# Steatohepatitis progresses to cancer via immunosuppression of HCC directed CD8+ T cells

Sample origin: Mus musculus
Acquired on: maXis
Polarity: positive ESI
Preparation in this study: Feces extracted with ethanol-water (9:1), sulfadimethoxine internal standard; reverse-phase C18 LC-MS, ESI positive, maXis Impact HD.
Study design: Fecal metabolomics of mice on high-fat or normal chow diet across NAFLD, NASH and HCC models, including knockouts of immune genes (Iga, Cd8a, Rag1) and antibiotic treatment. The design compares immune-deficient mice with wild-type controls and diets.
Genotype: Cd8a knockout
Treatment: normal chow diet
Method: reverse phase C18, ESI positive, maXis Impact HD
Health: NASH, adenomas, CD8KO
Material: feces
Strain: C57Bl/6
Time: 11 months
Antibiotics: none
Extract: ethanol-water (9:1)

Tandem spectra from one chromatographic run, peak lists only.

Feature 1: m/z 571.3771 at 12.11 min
peaks <- data.frame(mass = c(129.0718, 157.0905, 175.0376, 184.0792, 187.1170, 201.0172, 264.2683, 284.0979, 298.1221, 300.2861, 337.1405, 363.1915, 365.1761, 365.3759, 366.1742, 378.1763, 379.1842, 391.1882, 433.2341, 434.2469, 435.2245, 435.2473, 552.4319, 553.3767, 568.5663, 569.4960, 569.5707, 571.3749),
  int = c(3, 3, 3, 3, 4, 3, 5, 3, 5, 6, 3, 4, 10, 3, 4, 3, 6, 3, 18, 11, 4, 4, 3, 3, 18, 4, 11, 100))

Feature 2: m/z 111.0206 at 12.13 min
peaks <- data.frame(mass = c(84.9444, 88.0054, 97.0091, 97.0931, 98.0096, 101.0149, 101.9497, 105.0124, 106.0170, 108.0119, 109.0168, 111.0207),
  int = c(15, 33, 100, 12, 26, 56, 20, 26, 85, 32, 62, 22))

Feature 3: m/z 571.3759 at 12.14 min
peaks <- data.frame(mass = c(157.1286, 270.2780, 282.2861, 299.1367, 365.1702, 366.1762, 379.1939, 391.1862, 392.1963, 397.3799, 408.2628, 419.2139, 432.2318, 433.2362, 434.2364, 485.4101, 486.3141, 501.3096, 503.3136, 504.3128, 554.4598, 568.4415, 568.5634, 569.3738, 569.4434, 569.4902, 569.5750, 571.3762),
  int = c(2, 3, 3, 3, 2, 4, 4, 4, 4, 2, 2, 3, 2, 15, 5, 2, 2, 3, 4, 2, 3, 3, 14, 3, 6, 3, 7, 100))

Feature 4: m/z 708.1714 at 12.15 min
peaks <- data.frame(mass = c(211.0991, 223.0664, 299.0680, 301.0641, 355.0738, 356.0752, 357.0748, 358.0694, 371.0959, 372.1018, 373.1090, 375.0097, 375.0998, 439.2053, 447.1196, 448.1277, 505.3100, 563.5041, 699.4907, 704.4894, 704.5220, 705.1718, 705.4979, 705.6049, 706.1520, 706.4211, 706.4906, 708.1685),
  int = c(7, 9, 13, 8, 13, 13, 23, 9, 12, 14, 8, 9, 9, 7, 12, 10, 8, 11, 10, 12, 12, 10, 18, 12, 46, 7, 51, 100))

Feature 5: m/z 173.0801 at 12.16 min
peaks <- data.frame(mass = c(118.0833, 130.0586, 133.9276, 147.0939, 151.9092, 173.0839),
  int = c(4, 27, 14, 7, 8, 100))

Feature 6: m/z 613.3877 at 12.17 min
peaks <- data.frame(mass = c(195.1405, 218.1491, 262.8870, 283.2480, 295.2652, 300.0664, 325.1166, 351.3032, 357.3048, 366.1773, 369.3198, 381.2974, 391.2021, 423.2473, 423.3700, 429.1732, 433.2335, 434.2393, 490.1424, 528.3359, 571.3075, 571.3755, 572.3716, 582.2144, 611.3485, 611.4091, 611.4777, 613.3887),
  int = c(2, 3, 2, 2, 3, 2, 2, 4, 2, 3, 3, 3, 3, 2, 2, 3, 4, 4, 3, 2, 2, 17, 6, 3, 3, 3, 7, 100))

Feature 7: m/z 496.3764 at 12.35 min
peaks <- data.frame(mass = c(95.0840, 169.0742, 170.9735, 172.0781, 173.0845, 174.0869, 186.0965, 201.1171, 202.1269, 213.1229, 216.1399, 217.1446, 222.1267, 234.1492, 254.1362, 254.2793, 284.2966, 321.2037, 337.1692, 368.2137, 459.2822, 463.2297, 494.3662, 494.4266, 494.4852, 494.5298, 494.5608, 496.3804),
  int = c(4, 3, 4, 4, 9, 4, 9, 37, 7, 6, 100, 20, 3, 4, 4, 3, 4, 3, 5, 4, 4, 4, 16, 3, 9, 12, 11, 21))

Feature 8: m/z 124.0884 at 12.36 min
peaks <- data.frame(mass = c(115.9615, 124.0877),
  int = c(1, 100))

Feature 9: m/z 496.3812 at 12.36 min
peaks <- data.frame(mass = c(109.0291, 140.1181, 162.0928, 172.0812, 173.0240, 173.0819, 186.0928, 187.0394, 188.1073, 201.0813, 201.1166, 216.1417, 217.1416, 218.1520, 242.2542, 252.9911, 254.2930, 270.2876, 322.2132, 323.2307, 350.8155, 475.0096, 481.2629, 493.3168, 494.3654, 494.5309, 494.5758, 496.3825),
  int = c(3, 3, 4, 7, 3, 8, 3, 3, 3, 3, 41, 100, 11, 6, 4, 4, 3, 3, 3, 3, 4, 3, 3, 5, 20, 10, 21, 9))

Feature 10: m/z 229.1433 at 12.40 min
peaks <- data.frame(mass = c(90.9697, 120.9641, 127.0893, 158.1028, 165.9577, 172.0665, 174.0681, 182.8973, 184.8988, 186.9437, 187.8635, 190.0791, 190.1370, 197.1288, 204.1007, 204.9943, 229.1454),
  int = c(7, 8, 5, 9, 6, 8, 12, 8, 15, 9, 13, 9, 9, 9, 19, 6, 100))

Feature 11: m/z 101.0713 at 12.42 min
peaks <- data.frame(mass = c(79.9988, 101.0711),
  int = c(7, 100))

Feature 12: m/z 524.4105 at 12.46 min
peaks <- data.frame(mass = c(80.0611, 156.0821, 186.1336, 188.1145, 201.1184, 202.1272, 215.1302, 217.1456, 218.1577, 228.1418, 229.1360, 230.1572, 242.1527, 243.1602, 256.1692, 300.2348, 301.2395, 306.2542, 313.2677, 356.2207, 400.2885, 440.2754, 489.3133, 508.3803, 521.3633, 522.3920, 522.5963, 524.4089),
  int = c(6, 6, 6, 8, 6, 9, 11, 6, 6, 11, 5, 14, 6, 5, 8, 88, 19, 5, 6, 5, 22, 7, 6, 15, 10, 11, 22, 100))

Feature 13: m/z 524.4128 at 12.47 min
peaks <- data.frame(mass = c(101.0687, 113.1348, 188.1116, 198.1288, 200.1041, 202.1223, 215.1313, 217.1501, 226.1271, 228.1408, 229.1445, 242.1611, 244.1688, 257.1817, 284.2032, 296.2065, 298.2198, 300.2353, 301.2372, 311.2272, 371.2508, 400.2846, 407.1664, 508.3826, 522.3988, 522.5544, 522.5961, 524.4129),
  int = c(4, 4, 9, 4, 5, 6, 10, 6, 8, 12, 5, 6, 5, 5, 5, 4, 4, 60, 13, 4, 4, 17, 4, 6, 12, 4, 12, 100))

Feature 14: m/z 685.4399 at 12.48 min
peaks <- data.frame(mass = c(86.1003, 117.0976, 137.1347, 149.1391, 161.0846, 203.0741, 215.1433, 220.0454, 258.1901, 283.3062, 285.2447, 288.2422, 299.0958, 311.2245, 328.1783, 367.2425, 434.2795, 483.3513, 526.5222, 545.7054, 592.7037, 597.1169, 627.5180, 643.4358, 676.4179, 682.5377, 683.5063, 685.4366),
  int = c(7, 6, 4, 5, 4, 5, 4, 4, 5, 5, 4, 4, 4, 5, 4, 4, 4, 4, 11, 8, 4, 4, 4, 4, 5, 14, 15, 100))

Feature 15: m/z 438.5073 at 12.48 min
peaks <- data.frame(mass = c(83.0871, 91.0406, 107.0589, 116.0674, 140.9829, 161.1291, 167.0155, 174.0082, 186.2217, 209.0902, 214.2522, 217.0276, 231.9597, 242.2884, 266.2814, 270.3192, 273.1798, 283.9642, 297.1211, 300.2858, 313.2679, 317.2540, 324.2436, 373.1987, 405.2548, 434.2587, 435.8073, 438.5079),
  int = c(2, 1, 1, 2, 2, 3, 1, 2, 4, 2, 2, 2, 1, 1, 2, 2, 1, 1, 2, 2, 1, 2, 2, 2, 2, 1, 1, 100))

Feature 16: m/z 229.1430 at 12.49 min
peaks <- data.frame(mass = c(119.9745, 161.0037, 172.0818, 173.1181, 181.9747, 191.0922, 229.1422),
  int = c(8, 4, 9, 11, 9, 5, 100))

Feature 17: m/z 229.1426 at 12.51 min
peaks <- data.frame(mass = c(119.9747, 148.0852, 149.0898, 161.0877, 190.1035, 198.1548, 229.1421),
  int = c(10, 8, 8, 9, 7, 6, 100))

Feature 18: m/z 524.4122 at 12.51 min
peaks <- data.frame(mass = c(174.0981, 186.1287, 187.0965, 188.1103, 202.1249, 203.1278, 215.1283, 216.1381, 217.1477, 228.1420, 230.1561, 252.2651, 264.2696, 297.2944, 300.2355, 301.2245, 324.2360, 326.2453, 336.2395, 357.2227, 400.2874, 401.2882, 426.3040, 508.3877, 508.4832, 522.3966, 522.5964, 524.4138),
  int = c(6, 7, 7, 4, 6, 6, 4, 9, 5, 18, 13, 5, 5, 5, 23, 7, 6, 5, 4, 7, 55, 14, 4, 5, 9, 10, 16, 100))

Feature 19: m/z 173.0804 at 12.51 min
peaks <- data.frame(mass = c(128.1106, 130.0368, 130.0540, 146.0648, 173.0801),
  int = c(10, 12, 8, 7, 100))

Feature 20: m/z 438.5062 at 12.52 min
peaks <- data.frame(mass = c(109.0999, 125.1317, 128.1064, 171.0540, 173.0194, 174.1406, 184.0526, 185.8948, 196.0793, 203.0274, 221.1533, 242.2796, 276.0962, 289.1267, 311.7225, 313.2752, 344.2689, 392.3582, 403.2028, 422.3580, 436.2650, 436.3376, 436.7873, 438.5053),
  int = c(1, 1, 1, 2, 1, 1, 1, 1, 2, 2, 1, 1, 1, 1, 1, 1, 1, 1, 1, 1, 1, 1, 2, 100))

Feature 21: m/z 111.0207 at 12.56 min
peaks <- data.frame(mass = c(88.0049, 97.0080, 106.0154, 107.0134, 109.0184),
  int = c(48, 56, 100, 53, 43))

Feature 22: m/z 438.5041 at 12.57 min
peaks <- data.frame(mass = c(117.9622, 123.1245, 133.1052, 154.0182, 173.0236, 174.0246, 186.2274, 227.2161, 228.8928, 232.1426, 242.2940, 255.0790, 268.2892, 268.8980, 279.1977, 293.0168, 313.1791, 316.3045, 326.8952, 349.9915, 360.1407, 413.1541, 419.3715, 422.3844, 436.3442, 436.3828, 436.8266, 438.5038),
  int = c(1, 1, 1, 1, 4, 3, 1, 2, 1, 1, 1, 1, 1, 1, 1, 1, 1, 2, 1, 1, 1, 2, 1, 1, 4, 1, 1, 100))

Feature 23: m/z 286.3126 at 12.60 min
peaks <- data.frame(mass = c(90.0610, 99.1191, 116.9721, 140.9982, 150.9962, 166.9150, 210.8849, 218.0779, 220.9958, 226.8754, 228.8980, 233.8977, 242.8553, 243.8861, 244.8905, 245.8780, 251.9137, 261.8970, 263.8683, 264.8933, 268.3060, 279.9037, 280.9061, 284.2457, 284.3365, 286.3130),
  int = c(8, 5, 10, 6, 9, 13, 11, 13, 10, 5, 10, 15, 10, 10, 12, 6, 9, 18, 15, 7, 10, 26, 5, 9, 13, 100))

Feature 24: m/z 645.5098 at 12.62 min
peaks <- data.frame(mass = c(101.0991, 155.1122, 175.1391, 177.0940, 232.1402, 278.9532, 318.0685, 335.2188, 337.2370, 349.1693, 351.1879, 356.0714, 363.2533, 371.0906, 404.2318, 509.4613, 608.5754, 613.4493, 624.4318, 625.4828, 628.4644, 629.4763, 630.4838, 641.4778, 642.4843, 643.4870, 643.5653, 645.5059),
  int = c(3, 3, 3, 4, 8, 6, 4, 4, 8, 9, 6, 4, 4, 4, 4, 6, 4, 5, 4, 4, 9, 4, 6, 5, 12, 97, 7, 100))

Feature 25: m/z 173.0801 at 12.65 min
peaks <- data.frame(mass = c(116.9721, 130.0623, 131.0695, 151.9406, 173.0810),
  int = c(5, 13, 8, 10, 100))

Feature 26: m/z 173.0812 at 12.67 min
peaks <- data.frame(mass = c(128.1092, 130.0618, 131.0750, 151.9494, 173.0797),
  int = c(14, 16, 13, 14, 100))

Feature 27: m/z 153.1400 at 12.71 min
peaks <- data.frame(mass = c(84.0459, 153.1406),
  int = c(10, 100))

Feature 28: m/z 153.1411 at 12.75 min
peaks <- data.frame(mass = c(94.0658, 108.0779, 120.9125, 124.0847, 131.0242, 153.1402),
  int = c(4, 6, 4, 4, 5, 100))

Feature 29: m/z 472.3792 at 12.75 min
peaks <- data.frame(mass = c(130.0598, 138.9082, 146.0590, 158.9895, 172.0764, 172.1284, 173.0852, 174.0893, 177.0915, 186.0906, 188.1063, 196.0515, 201.1184, 207.1077, 216.1404, 217.0381, 217.1498, 226.9531, 255.0024, 355.1386, 405.8144, 458.3202, 468.7711, 469.3711, 469.5248, 470.0501, 470.3707, 472.3792),
  int = c(2, 2, 3, 3, 6, 2, 14, 4, 3, 6, 3, 2, 39, 2, 100, 2, 18, 3, 3, 3, 3, 3, 3, 8, 3, 3, 12, 9))

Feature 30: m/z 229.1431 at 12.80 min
peaks <- data.frame(mass = c(122.9375, 145.9365, 145.9530, 153.0869, 159.9474, 181.9767, 186.9827, 189.1089, 212.2487, 229.1422),
  int = c(7, 5, 6, 8, 4, 11, 7, 7, 11, 100))

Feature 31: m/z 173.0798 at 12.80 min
peaks <- data.frame(mass = c(128.1061, 130.0623, 144.1056, 147.0916, 173.0786),
  int = c(9, 11, 5, 7, 100))

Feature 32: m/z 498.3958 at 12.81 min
peaks <- data.frame(mass = c(142.0293, 145.0908, 147.0674, 172.0858, 173.0907, 186.0935, 189.1168, 200.1240, 201.1168, 202.1182, 216.1406, 217.1442, 218.1613, 231.0444, 234.1546, 254.2851, 265.2743, 402.3666, 432.9263, 464.5165, 495.4396, 495.5227, 495.5769, 496.2754, 496.3900, 496.5427, 496.5729, 498.3924),
  int = c(3, 4, 3, 3, 2, 5, 2, 3, 41, 5, 100, 13, 3, 2, 3, 4, 2, 3, 3, 4, 3, 4, 14, 3, 5, 6, 8, 17))

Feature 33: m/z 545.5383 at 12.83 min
peaks <- data.frame(mass = c(149.1087, 196.1124, 226.2525, 247.2197, 271.2164, 301.2904, 319.3212, 331.3096, 332.3142, 348.3192, 349.3264, 359.3413, 431.3289, 454.3946, 455.3301, 473.4169, 519.4647, 524.5179, 525.4979, 527.5353, 528.5309, 531.5063, 542.4446, 542.5165, 543.3463, 543.3901, 543.5237, 545.5391),
  int = c(5, 3, 3, 3, 3, 3, 3, 6, 6, 3, 3, 3, 3, 4, 3, 4, 3, 6, 4, 27, 11, 3, 3, 9, 3, 3, 15, 100))

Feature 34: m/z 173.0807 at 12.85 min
peaks <- data.frame(mass = c(99.0552, 101.0792, 130.0639, 151.9414, 173.0792),
  int = c(11, 8, 11, 10, 100))

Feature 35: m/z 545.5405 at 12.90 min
peaks <- data.frame(mass = c(117.0563, 121.1033, 126.0886, 135.0965, 163.1243, 219.1779, 247.2315, 252.2691, 254.2520, 270.2907, 297.2238, 320.8603, 331.3110, 332.2836, 349.3162, 390.3536, 421.8926, 432.3641, 506.5016, 527.5303, 528.5396, 529.5346, 531.4935, 531.5416, 542.5127, 543.3807, 543.5201, 545.5412),
  int = c(2, 2, 2, 5, 8, 4, 3, 4, 3, 2, 2, 2, 5, 2, 3, 2, 3, 3, 2, 41, 13, 3, 4, 2, 15, 2, 4, 100))

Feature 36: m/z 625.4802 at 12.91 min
peaks <- data.frame(mass = c(95.0681, 167.1166, 189.0124, 204.1472, 214.1283, 215.1587, 217.0985, 219.1357, 223.1373, 230.1482, 297.1096, 301.1829, 343.2219, 344.2446, 361.2734, 433.3856, 488.3384, 496.3303, 539.3654, 576.4225, 612.4124, 622.4468, 622.5181, 622.9516, 623.3712, 623.4647, 623.6238, 625.4775),
  int = c(3, 4, 3, 3, 5, 3, 3, 6, 3, 3, 3, 3, 3, 7, 3, 3, 3, 3, 3, 3, 3, 7, 3, 3, 3, 12, 5, 100))

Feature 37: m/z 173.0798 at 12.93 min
peaks <- data.frame(mass = c(130.0621, 173.0808),
  int = c(6, 100))

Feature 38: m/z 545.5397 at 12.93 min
peaks <- data.frame(mass = c(135.0926, 165.0955, 175.1505, 176.1329, 197.1917, 266.1597, 268.2793, 269.2631, 280.2650, 331.3097, 332.3150, 343.3136, 349.3274, 431.3586, 442.4328, 454.4290, 524.4976, 527.5307, 528.5313, 529.5367, 530.4924, 530.5203, 542.4389, 542.5142, 543.3184, 543.3709, 543.5226, 545.5411),
  int = c(3, 2, 2, 2, 2, 2, 2, 3, 2, 4, 4, 3, 2, 2, 2, 2, 3, 35, 16, 2, 2, 2, 3, 3, 2, 2, 6, 100))

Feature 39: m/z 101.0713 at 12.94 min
peaks <- data.frame(mass = c(100.0793, 100.0977, 100.5038, 101.0719),
  int = c(12, 5, 4, 100))

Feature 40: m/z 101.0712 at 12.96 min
peaks <- data.frame(mass = c(98.0050, 101.0715),
  int = c(6, 100))

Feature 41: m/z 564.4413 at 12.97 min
peaks <- data.frame(mass = c(159.0421, 175.0818, 188.1120, 202.1256, 221.0873, 230.1599, 278.1154, 280.1015, 282.2781, 308.1329, 309.3060, 312.3252, 330.8429, 336.2440, 515.3257, 519.4002, 520.3784, 535.3970, 543.4787, 548.4130, 549.4171, 550.4185, 561.4130, 561.4760, 562.3702, 562.4177, 562.4924, 564.4409),
  int = c(3, 5, 3, 7, 3, 5, 6, 3, 11, 4, 4, 4, 3, 4, 3, 4, 15, 4, 5, 24, 15, 5, 7, 6, 3, 28, 4, 100))

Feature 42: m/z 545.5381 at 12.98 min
peaks <- data.frame(mass = c(101.0696, 152.0934, 170.0923, 175.1214, 177.1399, 219.1884, 223.0307, 234.2027, 240.2705, 250.2521, 281.1858, 319.1140, 320.3229, 325.1522, 331.3105, 332.3112, 345.3238, 349.3248, 400.2708, 429.4180, 459.1113, 496.3398, 524.4452, 527.5302, 528.5307, 529.1990, 529.5418, 545.5411),
  int = c(2, 2, 1, 1, 2, 2, 1, 2, 1, 3, 1, 1, 2, 2, 7, 3, 1, 4, 2, 3, 2, 2, 2, 32, 10, 2, 3, 100))

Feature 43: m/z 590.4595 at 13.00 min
peaks <- data.frame(mass = c(202.1243, 218.1587, 219.2757, 273.1532, 275.1089, 277.2140, 308.2180, 348.2632, 349.2654, 366.2544, 530.3922, 545.4894, 546.3856, 547.3956, 561.4055, 562.4238, 573.5077, 574.4341, 574.5399, 575.4316, 576.4413, 587.4236, 587.4955, 588.4001, 588.4379, 588.4749, 588.5049, 590.4570),
  int = c(4, 4, 4, 4, 4, 4, 6, 7, 3, 4, 6, 4, 7, 4, 3, 5, 5, 19, 8, 9, 5, 4, 12, 3, 8, 7, 8, 100))

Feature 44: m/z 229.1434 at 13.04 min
peaks <- data.frame(mass = c(145.9543, 148.0856, 160.1304, 173.0877, 184.8904, 189.1164, 203.1329, 212.9904, 229.1455),
  int = c(11, 10, 10, 12, 8, 6, 8, 9, 100))

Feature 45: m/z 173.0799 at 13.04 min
peaks <- data.frame(mass = c(104.0715, 130.0657, 132.1032, 143.0551, 173.0774),
  int = c(9, 19, 9, 9, 100))

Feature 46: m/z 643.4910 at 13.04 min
peaks <- data.frame(mass = c(117.0921, 126.0071, 173.0928, 202.1387, 223.1007, 223.1339, 224.1341, 266.2498, 275.1345, 294.2487, 350.1828, 363.2534, 364.1953, 364.2601, 404.2292, 472.6670, 536.4698, 578.5023, 615.4663, 623.5054, 627.4795, 630.4910, 640.4464, 640.5694, 641.4750, 641.5308, 641.5720, 643.4883),
  int = c(6, 4, 4, 5, 5, 10, 5, 5, 5, 11, 5, 33, 9, 10, 5, 5, 5, 5, 8, 5, 4, 12, 6, 6, 36, 20, 5, 100))

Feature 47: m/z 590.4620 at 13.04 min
peaks <- data.frame(mass = c(87.0433, 95.0839, 202.1212, 282.2808, 302.3519, 310.3195, 348.2609, 366.2797, 367.2634, 433.4111, 509.4679, 511.2853, 527.4807, 546.3895, 547.4026, 573.5300, 574.4266, 574.5366, 575.4344, 576.4412, 577.4595, 587.4442, 587.4982, 587.5432, 588.4849, 588.5127, 588.5714, 590.4589),
  int = c(5, 6, 6, 3, 5, 4, 6, 7, 3, 3, 4, 3, 4, 4, 7, 6, 27, 4, 8, 9, 4, 8, 6, 6, 4, 4, 6, 100))

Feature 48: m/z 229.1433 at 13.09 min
peaks <- data.frame(mass = c(83.0591, 118.9687, 119.9764, 130.0800, 142.9897, 148.0892, 156.0692, 163.9652, 165.1659, 174.1222, 186.9800, 188.1082, 188.9752, 189.1114, 204.9906, 211.1298, 229.1425),
  int = c(6, 4, 14, 8, 9, 16, 6, 8, 5, 7, 6, 6, 9, 6, 5, 10, 100))

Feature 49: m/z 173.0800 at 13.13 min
peaks <- data.frame(mass = c(85.0847, 115.0508, 130.0629, 133.0752, 147.0919, 173.0802),
  int = c(4, 4, 4, 13, 5, 100))

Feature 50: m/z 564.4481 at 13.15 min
peaks <- data.frame(mass = c(109.1027, 165.1373, 174.0912, 188.1082, 202.1250, 203.1344, 217.1485, 265.2884, 280.0906, 282.2810, 300.2958, 308.1372, 308.3188, 438.3573, 469.4207, 504.3938, 515.3293, 520.3903, 521.3851, 535.4040, 546.6931, 548.4117, 549.4194, 561.3265, 561.4103, 562.4467, 562.5356, 564.4430),
  int = c(3, 3, 5, 6, 7, 3, 2, 3, 3, 3, 5, 3, 3, 3, 5, 3, 3, 7, 3, 3, 3, 19, 9, 4, 3, 22, 5, 100))

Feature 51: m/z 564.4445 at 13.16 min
peaks <- data.frame(mass = c(188.1075, 202.1261, 217.1463, 238.0804, 256.2614, 264.2686, 265.1306, 291.8404, 300.3040, 312.3277, 334.2330, 355.1300, 398.2619, 438.3481, 466.3874, 469.4275, 493.3717, 520.3768, 521.3785, 545.4323, 548.4116, 549.4109, 550.4160, 561.3764, 561.4131, 561.4850, 562.4442, 564.4431),
  int = c(3, 11, 5, 1, 2, 2, 1, 2, 3, 2, 2, 1, 1, 3, 2, 3, 1, 8, 3, 2, 16, 5, 2, 2, 3, 3, 34, 100))
